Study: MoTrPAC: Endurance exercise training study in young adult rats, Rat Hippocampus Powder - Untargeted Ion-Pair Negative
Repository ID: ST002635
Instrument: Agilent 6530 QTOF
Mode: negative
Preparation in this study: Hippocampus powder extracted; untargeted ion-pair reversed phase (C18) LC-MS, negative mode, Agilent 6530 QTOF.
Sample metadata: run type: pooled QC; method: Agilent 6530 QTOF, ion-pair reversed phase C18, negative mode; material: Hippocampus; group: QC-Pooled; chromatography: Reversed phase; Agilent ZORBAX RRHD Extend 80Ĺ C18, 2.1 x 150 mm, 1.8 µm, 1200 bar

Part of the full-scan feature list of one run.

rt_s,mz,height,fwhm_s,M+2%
88,1092.201,3.2e3,12,-
88,931.117,2.3e3,17,-
88,826.135,1.7e3,11,-
88,1104.077,1.3e3,16,-
89,768.117,5.3e3,15,-
89,909.136,4.8e3,15,-
89,1191.173,4.2e3,14,-
89,925.107,3.1e3,15,-
89,486.079,2.3e3,13,-
89,1108.171,2.2e3,13,-
89,1130.154,1.8e3,13,-
89,1094.119,1.3e3,17,-
90,947.088,2.8e3,15,-
90,810.165,2.6e3,11,-
90,967.153,2.2e3,12,-
90,790.099,2.2e3,17,-
90,1114.183,1.7e3,10,-
90,1071.222,1.7e3,9,-
90,989.136,1.5e3,12,-
90,1094.131,1.2e3,7,-
91,951.183,3.4e3,12,-
91,1066.125,2.9e3,15,-
91,669.145,2.2e3,11,-
91,993.230,1.2e3,9,-
92,643.070,3.3e3,14,-
92,806.070,2.2e3,17,-
92,314.029,2.0e3,16,-
92,1192.172,1.8e3,11,-
92,969.071,1.6e3,16,-
92,649.080,1.5e3,11,-
92,973.162,1.3e3,11,-
93,1050.156,4.3e3,15,-
93,1088.107,3.3e3,15,-
93,1072.137,2.8e3,13,-
93,1110.090,1.8e3,18,-
93,174.041,1.6e3,13,-
93,846.108,1.5e3,15,-
93,1148.124,1.2e3,12,-
94,1187.078,2.4e3,15,-
94,1106.077,1.8e3,17,-
94,665.051,1.6e3,16,-
94,1126.056,1.3e3,16,-
94,769.120,1.3e3,12,-
94,1062.028,1.2e3,15,-
95,867.088,3.2e3,16,-
95,905.042,2.9e3,16,-
95,623.004,2.8e3,18,-
95,563.070,2.3e3,15,-
95,1024.077,2.0e3,16,-
95,1084.090,1.3e3,15,-
95,942.993,1.2e3,13,-
96,726.071,3.5e3,16,-
96,986.126,3.4e3,15,-
96,883.059,2.9e3,17,-
96,1165.096,2.8e3,10,-
96,889.070,2.1e3,16,-
96,1171.108,2.0e3,9,-
96,1127.143,1.9e3,15,-
96,802.062,1.3e3,15,-
96,562.069,1.2e3,7,-
97,1008.107,3.7e3,15,-
97,1149.126,3.7e3,15,-
97,239.937,2.5e3,20,-
97,1046.060,2.5e3,14,20
97,748.053,2.4e3,20,-
97,318.987,2.2e3,19,-
97,781.991,1.3e3,13,-
98,585.051,3.5e3,17,-
98,601.022,3.0e3,18,-
98,764.024,2.9e3,17,-
98,742.041,2.9e3,17,-
98,1030.091,2.4e3,15,-
99,607.032,2.3e3,17,-
99,927.023,1.9e3,14,-
99,770.032,1.5e3,11,-
99,477.971,1.4e3,18,-
99,911.053,1.3e3,10,-
99,618.990,1.2e3,16,-
99,384.096,1.2e3,11,-
99,1052.074,1.2e3,18,-
100,1068.043,1.9e3,16,-
100,481.987,1.7e3,16,-
101,466.014,2.4e3,10,-
101,786.005,1.7e3,16,-
101,644.986,1.3e3,13,-
103,243.063,2.6e3,6,-
104,114.933,1.4e3,4,-
106,111.020,3.4e3,7,-
106,311.045,1.8e3,6,-
107,148.044,3.5e3,9,-
107,328.107,1.5e3,6,-
107,477.065,1.4e3,7,-
107,955.974,1.2e3,13,-
108,141.017,2.7e3,28,-
108,319.077,2.2e3,7,-
108,464.021,1.8e3,9,-
108,563.997,1.5e3,14,-
109,375.135,1.8e3,6,-
109,470.040,1.8e3,10,-
109,233.021,1.3e3,8,-
110,230.047,3.3e3,10,-
110,306.033,1.4e3,11,-
111,481.994,1.1e3,11,-
112,388.036,1.8e3,13,-
114,480.985,2.3e3,18,-
114,143.991,1.2e3,14,-
114,680.958,1.2e3,5,-
115,381.010,2.3e3,16,-
115,638.974,2.1e3,18,-
115,158.939,1.7e3,23,-
115,574.946,1.5e3,11,-
115,505.000,1.3e3,17,-
115,516.956,1.3e3,8,-
116,217.003,3.4e3,19,-
116,656.954,1.4e3,18,-
116,598.958,1.4e3,5,-
116,392.966,1.2e3,16,-
116,514.960,1.1e3,7,-
117,556.972,2.1e3,22,-
117,398.982,1.8e3,11,-
117,236.972,1.6e3,4,-
117,558.969,1.5e3,18,-
117,577.950,1.2e3,7,-
118,374.992,1.8e3,23,-
118,482.982,1.4e3,28,-
118,714.940,1.3e3,10,-
118,578.966,1.3e3,13,-
118,720.971,1.2e3,12,-
118,560.988,1.2e3,17,-
119,572.963,1.9e3,14,-
119,574.954,1.5e3,21,-
119,217.032,1.2e3,12,-
120,474.967,2.8e3,18,-
120,234.956,2.8e3,12,-
120,463.013,2.4e3,21,-
120,234.975,2.4e3,17,-
120,479.009,2.1e3,7,-
120,59.015,2.0e3,18,-
120,456.999,1.7e3,22,-
121,332.976,2.1e3,10,-
121,533.040,1.5e3,8,-
121,554.981,1.3e3,14,-
121,492.957,1.2e3,11,-
121,732.928,1.2e3,12,-
122,414.977,2.5e3,12,-
122,456.994,1.9e3,10,-
122,590.940,1.4e3,11,-
122,492.990,1.3e3,6,-
123,375.021,2.3e3,11,-
123,498.985,1.9e3,8,-
123,375.051,1.8e3,8,-
123,580.982,1.3e3,16,-
123,398.982,1.3e3,20,-
123,1051.948,1.3e3,37,-
123,508.939,1.2e3,10,-
124,397.006,4.7e3,11,-
124,293.052,3.3e3,10,-
124,451.038,2.4e3,10,-
124,416.976,1.9e3,16,-
124,496.981,1.8e3,8,-
124,220.009,1.6e3,11,-
124,315.002,1.4e3,12,-
124,408.990,1.4e3,8,-
124,621.000,1.3e3,15,-
124,562.987,1.3e3,19,-
125,250.972,3.1e3,12,-
125,321.020,1.9e3,12,-
125,490.963,1.7e3,12,-
125,299.007,1.6e3,20,-
125,539.006,1.6e3,11,-
125,545.011,1.5e3,10,-
126,477.989,1.2e3,6,-
127,420.058,1.6e3,11,-
128,405.106,1.2e3,6,-
129,338.085,1.4e3,6,-
130,497.151,1.5e3,10,-
131,415.148,1.9e3,7,-
131,612.192,1.7e3,4,-
131,215.065,1.5e3,20,-
131,580.169,1.4e3,6,-
131,427.102,1.4e3,6,-
131,339.163,1.3e3,5,-
132,333.143,3.8e3,6,-
132,409.129,2.5e3,11,-
132,383.124,2.2e3,5,-
132,530.187,1.8e3,8,-
132,611.169,1.7e3,11,-
132,459.118,1.7e3,9,-
132,250.951,1.5e3,11,-
132,304.103,1.5e3,7,-
132,498.175,1.2e3,6,-
132,639.297,1.2e3,4,-
132,683.258,1.1e3,4,-
133,562.206,2.7e3,6,-
133,491.133,2.5e3,10,-
133,486.222,2.2e3,7,-
133,376.100,1.9e3,18,-
133,568.227,1.8e3,6,-
133,325.041,1.5e3,8,-
133,236.003,1.5e3,9,-
